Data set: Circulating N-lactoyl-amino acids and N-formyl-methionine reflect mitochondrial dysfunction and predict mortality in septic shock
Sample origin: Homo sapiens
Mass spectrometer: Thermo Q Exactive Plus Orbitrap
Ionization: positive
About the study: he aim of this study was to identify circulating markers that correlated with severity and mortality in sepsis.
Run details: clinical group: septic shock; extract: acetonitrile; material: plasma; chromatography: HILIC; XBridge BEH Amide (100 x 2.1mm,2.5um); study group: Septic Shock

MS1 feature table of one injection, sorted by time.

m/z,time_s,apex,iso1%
564.026,230,8.5e4,-
826.516,230,8.2e4,-
621.195,230,7.3e4,-
542.012,230,7.0e4,-
277.209,230,6.4e4,-
241.056,230,6.4e4,-
759.976,230,5.8e4,-
257.226,231,1.4e6,20
458.148,231,1.3e6,22
80.948,231,8.1e5,-
118.065,231,6.6e5,-
346.064,231,4.6e5,-
360.069,231,4.4e5,-
298.115,231,4.0e5,-
269.139,231,4.0e5,-
269.088,231,3.6e5,-
355.114,231,3.2e5,-
82.945,231,3.1e5,-
206.118,231,2.8e5,-
166.072,231,2.7e5,-
337.143,231,2.6e5,-
96.922,231,2.5e5,-
240.160,231,2.3e5,-
143.107,231,2.3e5,-
564.360,231,1.5e5,-
160.043,231,1.2e5,-
89.035,231,1.1e5,-
284.149,231,1.1e5,-
198.862,231,1.0e5,-
203.082,231,1.0e5,-
579.202,231,9.1e4,-
837.273,231,8.3e4,-
256.821,231,8.3e4,-
209.117,231,8.2e4,-
178.053,231,8.0e4,-
188.092,231,7.5e4,-
98.919,231,7.4e4,-
162.022,231,7.4e4,-
343.006,231,7.2e4,-
673.826,231,7.0e4,-
664.419,231,7.0e4,-
112.896,231,6.6e4,-
630.000,231,6.2e4,-
647.611,231,6.2e4,-
254.824,231,6.2e4,-
170.081,232,4.3e5,-
530.104,232,4.2e5,-
287.100,232,3.4e5,-
134.060,232,2.2e5,-
535.288,232,1.7e5,-
571.530,232,1.6e5,-
245.096,232,1.5e5,-
579.036,232,1.1e5,-
249.021,232,1.1e5,-
331.115,232,9.7e4,-
826.266,232,9.3e4,62
138.907,232,9.0e4,-
152.057,232,8.3e4,-
691.035,232,7.6e4,-
263.139,232,7.3e4,-
691.236,232,6.6e4,-
345.003,232,6.5e4,-
152.043,232,6.3e4,-
708.646,232,6.3e4,-
230.054,234,8.2e5,-
406.188,234,7.5e5,18
168.066,234,6.5e5,-
173.129,234,5.4e5,-
190.061,234,4.1e5,-
171.063,234,1.8e5,-
291.069,234,1.5e5,-
593.711,234,1.1e5,-
274.165,234,1.1e5,-
189.087,234,1.1e5,-
196.865,234,1.0e5,-
134.027,234,1.0e5,-
600.881,234,9.5e4,-
207.077,234,8.9e4,-
815.260,234,8.8e4,-
172.072,234,8.5e4,-
804.253,234,7.9e4,69
310.165,234,7.4e4,-
848.279,234,7.2e4,-
186.113,235,4.1e5,-
430.316,235,2.9e5,-
263.103,235,1.6e5,-
184.059,235,1.4e5,-
291.119,235,9.4e4,-
224.128,236,4.2e5,12
219.084,236,2.3e5,-
326.196,236,1.5e5,-
376.269,236,1.1e5,-
172.133,236,9.9e4,-
174.998,236,9.6e4,-
207.102,236,9.0e4,-
285.085,236,6.9e4,-
194.054,236,6.8e4,-
313.101,237,2.8e5,10
300.181,237,2.2e5,17
191.107,237,1.6e5,-
281.113,237,1.2e5,-
173.096,237,1.1e5,-
208.118,237,1.1e5,-
425.142,237,1.0e5,-
236.998,237,8.5e4,-
224.074,237,7.5e4,-
158.027,239,5.3e5,-
270.170,239,1.3e5,-
287.124,239,1.1e5,-
275.106,239,1.1e5,-
136.049,239,9.0e4,-
297.088,239,7.8e4,-
162.113,239,6.5e4,-
160.133,240,4.7e5,-
104.992,240,2.6e5,-
205.051,240,1.4e5,-
509.063,240,1.2e5,-
374.254,240,7.2e4,-
346.018,240,7.1e4,-
303.200,240,7.0e4,-
195.088,240,6.0e4,-
199.001,241,8.3e5,6
176.038,241,4.5e5,-
183.069,241,2.6e5,-
403.085,241,1.8e5,-
73.076,241,1.3e5,-
323.196,241,8.1e4,-
615.724,241,8.0e4,-
212.103,241,6.9e4,-
132.102,241,6.8e4,-
637.570,241,5.8e4,-
157.076,242,3.7e5,-
176.128,242,3.2e5,-
265.035,242,2.4e5,-
462.197,242,2.0e5,-
549.517,242,1.3e5,-
346.222,242,1.1e5,-
264.123,242,1.1e5,-
158.084,242,1.1e5,-
578.701,242,1.0e5,-
656.215,242,1.0e5,-
427.159,242,8.8e4,-
229.118,242,7.8e4,-
726.256,242,7.3e4,-
630.231,242,6.6e4,-
206.095,244,5.5e5,-
91.054,244,4.3e5,-
170.060,244,3.9e5,-
475.133,244,3.5e5,24
344.102,244,3.0e5,-
336.135,244,2.9e5,-
180.102,244,2.8e5,-
305.186,244,2.8e5,-
160.037,244,2.6e5,-
143.073,244,2.4e5,-
117.057,244,2.4e5,-
285.144,244,2.3e5,-
115.054,244,2.2e5,-
679.222,244,2.1e5,-
370.117,244,2.1e5,-
189.068,244,2.0e5,-
549.054,244,2.0e5,-
160.076,244,1.9e5,-
333.031,244,1.8e5,-
560.306,244,1.7e5,-
593.543,244,1.7e5,52
467.152,244,1.6e5,-
701.204,244,1.6e5,-
380.256,244,1.5e5,-
142.065,244,1.4e5,-
338.149,244,1.3e5,-
571.036,244,1.2e5,-
564.526,244,1.2e5,-
682.230,244,1.1e5,-
221.092,244,1.1e5,-
139.052,244,9.8e4,-
203.081,244,9.1e4,-
731.163,244,8.9e4,-
608.385,244,8.7e4,-
601.048,244,7.9e4,-
551.051,244,5.8e4,-
126.012,245,1.4e6,-
144.081,245,1.2e6,10
132.081,245,9.4e5,11
260.047,245,8.6e5,-
297.005,245,7.3e5,-
130.065,245,6.6e5,-
431.169,245,5.7e5,25
80.050,245,4.5e5,-
317.102,245,3.5e5,-
218.092,245,1.0e5,-
608.219,245,1.0e5,-
586.540,245,1.0e5,-
700.041,245,1.0e5,-
430.265,245,9.7e4,-
290.196,245,6.7e4,-
228.232,245,5.9e4,-
287.160,246,6.6e5,-
74.024,246,2.5e5,-
307.115,246,1.8e5,-
